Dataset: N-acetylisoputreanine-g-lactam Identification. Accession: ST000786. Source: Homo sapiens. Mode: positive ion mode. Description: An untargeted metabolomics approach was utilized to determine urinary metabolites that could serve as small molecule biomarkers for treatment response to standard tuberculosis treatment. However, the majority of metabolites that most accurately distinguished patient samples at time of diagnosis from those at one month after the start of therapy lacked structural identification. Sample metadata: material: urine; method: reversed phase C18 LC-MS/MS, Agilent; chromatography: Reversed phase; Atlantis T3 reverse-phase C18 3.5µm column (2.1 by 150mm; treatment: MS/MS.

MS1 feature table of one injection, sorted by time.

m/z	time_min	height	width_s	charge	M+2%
225.120	31.16	1.9e4	10	1	-
185.122	31.17	7.4e4	9	-	-
203.133	31.17	4.0e4	8	1	-
263.167	31.17	1.9e4	13	-	-
241.121	31.17	1.7e4	3	-	-
220.158	31.17	1.7e4	8	-	-
562.327	31.17	1.1e4	11	1	-
434.181	31.18	2.7e4	7	-	-
392.183	31.18	1.1e4	7	-	-
295.162	31.19	1.3e4	9	-	-
496.273	31.20	1.2e4	15	-	-
418.236	31.20	1.1e4	8	1	-
239.165	31.21	2.6e4	75	-	-
634.389	31.21	1.7e4	10	1	-
221.154	31.21	1.5e4	8	-	-
604.343	31.21	1.1e4	13	-	-
183.140	31.23	2.9e4	8	-	-
209.122	31.23	2.6e4	10	1	-
169.124	31.24	4.2e4	13	1	10
329.253	31.24	3.4e4	10	-	-
227.137	31.24	1.1e4	6	-	-
257.166	31.25	4.5e4	9	1	-
215.136	31.25	4.2e4	7	1	-
133.103	31.25	1.1e4	35	-	-
275.186	31.26	5.8e4	9	-	-
237.131	31.26	2.6e4	6	-	-
151.113	31.26	2.1e4	11	-	-
117.060	31.26	1.3e4	8	-	-
232.158	31.28	2.5e4	11	-	-
179.117	31.28	1.5e4	6	-	-
297.185	31.29	2.4e4	10	1	-
558.363	31.29	1.2e4	7	1	-
307.172	31.30	1.5e4	9	-	-
525.277	31.31	4.2e4	10	1	-
397.201	31.31	1.1e4	11	-	-
482.317	31.32	4.5e4	9	1	-
499.338	31.32	1.1e4	8	-	-
491.269	31.34	1.1e4	11	-	-
231.161	31.34	9.6e3	23	-	-
527.287	31.35	1.2e4	13	1	-
